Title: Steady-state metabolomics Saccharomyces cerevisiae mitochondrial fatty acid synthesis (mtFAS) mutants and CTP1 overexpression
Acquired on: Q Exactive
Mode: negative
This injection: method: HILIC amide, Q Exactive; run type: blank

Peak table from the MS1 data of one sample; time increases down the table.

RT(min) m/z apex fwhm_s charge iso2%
1.07 95.917 2.8e6 3 - -
1.07 79.957 2.7e6 1 - -
1.09 117.929 7.8e6 1 - -
1.09 125.929 5.0e6 1 - -
1.09 135.945 4.2e6 1 - -
1.09 141.924 2.9e6 1 - -
1.09 162.894 2.8e6 1 - -
1.09 96.961 2.5e6 1 - -
1.09 109.041 9.2e6 1 1 -
1.09 91.030 7.2e6 1 - -
1.09 316.779 7.1e6 3 - -
1.09 130.041 7.0e6 1 - -
1.09 132.057 6.9e6 1 1 -
1.09 120.057 5.8e6 1 - -
1.09 105.046 4.2e6 1 - -
1.09 145.052 4.1e6 1 1 -
1.09 131.037 3.9e6 1 - -
1.09 148.052 3.9e6 1 1 -
1.09 134.036 3.7e6 1 - -
1.09 157.052 3.6e6 1 - -
1.09 171.068 3.4e6 1 - -
1.09 118.041 3.4e6 1 - -
1.09 136.052 2.9e6 1 - -
1.09 92.026 2.9e6 1 - -
1.09 159.068 2.7e6 1 - -
1.09 107.026 2.6e6 1 - -
1.09 116.026 2.5e6 1 - -
1.09 107.037 2.4e6 1 - -
1.09 123.057 2.2e6 1 - -
1.09 82.030 2.2e6 1 - -
1.09 144.057 2.2e6 1 - -
1.09 133.052 2.2e6 1 - -
1.10 83.025 5.6e6 1 - -
1.10 124.052 2.7e6 1 - -
1.10 122.036 2.3e6 1 - -
1.10 150.068 2.3e6 1 - -
1.11 100.934 3.7e6 2 - -
1.11 135.895 4.9e6 1 1 31
1.11 248.973 3.4e6 1 - -
1.11 153.992 2.4e6 1 - -
1.11 132.901 2.2e6 1 - -
1.11 399.701 8.7e6 2 - -
1.11 236.817 5.3e6 1 - -
1.11 400.702 3.9e6 2 - -
1.11 235.820 3.2e6 1 - -
1.11 416.704 3.0e6 2 1 16
1.11 166.935 3.0e6 1 1 -
1.11 499.627 2.8e6 2 - -
1.11 317.779 2.2e6 6 - -
1.12 383.707 2.9e6 3 - -
1.13 217.854 2.6e6 4 - -
1.13 118.041 8.7e6 2 - -
1.13 114.937 3.7e6 2 - -
1.13 118.927 2.5e6 2 - -
1.13 158.939 2.2e6 4 - -
1.14 91.030 9.7e6 2 - -
1.14 82.030 3.4e6 1 - -
1.14 82.041 2.7e6 1 - -
1.16 82.030 4.2e6 1 - -
1.17 117.929 9.9e6 9 - -
1.17 116.026 6.8e6 1 1 -
1.17 114.934 4.5e6 9 - -
1.17 99.926 4.4e6 7 - -
1.17 108.021 2.8e6 1 - -
1.17 81.046 2.7e6 1 - -
1.17 118.927 2.6e6 1 - -
1.17 107.038 2.5e6 1 - -
1.18 153.992 3.9e6 2 - -
1.19 82.041 5.9e6 1 - -
1.19 165.935 6.0e6 1 - -
1.20 399.702 4.3e6 1 - -
1.20 400.701 2.3e6 2 - -
1.22 118.927 2.3e6 5 - -
1.22 82.041 3.8e6 2 - -
1.23 147.068 9.9e6 4 - -
1.23 148.052 9.3e6 4 - -
1.23 144.057 8.7e6 4 - -
1.23 163.063 8.4e6 4 - -
1.23 105.046 7.9e6 4 - -
1.23 198.079 7.9e6 4 - -
1.23 150.068 7.0e6 4 1 -
1.23 175.063 6.6e6 4 - -
1.23 225.090 6.0e6 3 - -
1.23 146.073 5.9e6 4 - -
1.23 89.015 5.8e6 5 - -
1.23 146.036 5.7e6 4 1 -
1.23 173.083 5.7e6 4 1 -
1.23 185.083 5.3e6 4 - -
1.23 184.063 5.1e6 3 - -
1.23 200.094 4.9e6 4 - -
1.23 162.068 4.7e6 3 - -
1.23 161.084 4.5e6 4 - -
1.23 196.063 4.4e6 3 1 -
1.23 189.078 4.3e6 4 1 -
1.23 160.052 4.3e6 5 - -
1.23 212.094 4.1e6 4 - -
1.23 177.078 4.0e6 4 - -
1.23 202.074 3.8e6 3 - -
1.23 214.074 3.7e6 4 - -
1.23 121.041 3.7e6 5 - -
